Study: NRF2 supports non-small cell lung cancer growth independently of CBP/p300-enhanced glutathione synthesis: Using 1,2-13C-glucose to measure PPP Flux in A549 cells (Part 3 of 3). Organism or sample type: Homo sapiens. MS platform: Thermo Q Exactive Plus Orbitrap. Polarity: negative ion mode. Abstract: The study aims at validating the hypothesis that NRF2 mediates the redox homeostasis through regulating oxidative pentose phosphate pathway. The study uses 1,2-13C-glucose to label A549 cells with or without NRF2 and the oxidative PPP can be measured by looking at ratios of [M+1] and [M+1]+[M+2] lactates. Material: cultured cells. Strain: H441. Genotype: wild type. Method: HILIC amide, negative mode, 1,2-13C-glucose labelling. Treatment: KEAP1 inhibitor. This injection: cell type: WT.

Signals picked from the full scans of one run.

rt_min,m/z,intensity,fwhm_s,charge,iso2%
4.04,602.871,2.8e5,6,-,-
4.04,130.957,1.1e6,4,-,-
4.04,142.981,6.2e5,3,-,-
4.04,118.930,5.3e5,1,-,-
4.04,504.894,3.7e5,9,-,-
4.04,328.901,3.3e5,2,-,-
4.05,91.030,5.0e6,5,-,-
4.05,406.917,6.0e5,8,-,-
4.05,187.001,5.5e5,10,-,-
4.05,520.908,3.1e5,5,-,-
4.05,156.969,2.9e5,2,-,-
4.05,156.975,2.9e5,4,-,-
4.05,421.936,2.7e5,5,-,-
4.05,189.007,2.7e5,11,-,-
4.05,157.054,1.7e6,2,-,-
4.05,630.902,6.5e5,8,-,-
4.05,142.920,5.2e5,3,-,-
4.05,60.990,3.1e5,1,-,-
4.06,534.923,3.7e5,8,-,-
4.06,157.005,3.3e5,3,-,-
4.06,518.909,8.8e5,5,-,-
4.07,434.948,2.8e6,9,1,24
4.07,238.994,2.7e6,7,1,8
4.07,322.955,2.4e6,7,1,17
4.07,112.984,2.0e6,3,-,-
4.07,156.927,1.4e6,3,-,-
4.07,224.978,1.1e6,5,1,10
4.07,616.887,5.2e5,6,-,-
4.07,422.930,4.6e5,6,-,-
4.07,336.971,3.8e6,8,1,17
4.07,135.029,2.2e6,1,-,-
4.07,308.940,6.0e5,4,-,-
4.07,143.030,3.4e5,2,-,-
4.07,141.010,2.9e5,3,-,-
4.07,420.933,2.0e6,9,-,-
4.08,91.030,4.9e6,3,-,-
4.08,137.035,4.6e5,1,-,-
4.08,210.962,2.8e5,5,-,-
4.08,114.935,2.8e6,2,-,-
4.08,418.974,6.7e5,2,1,-
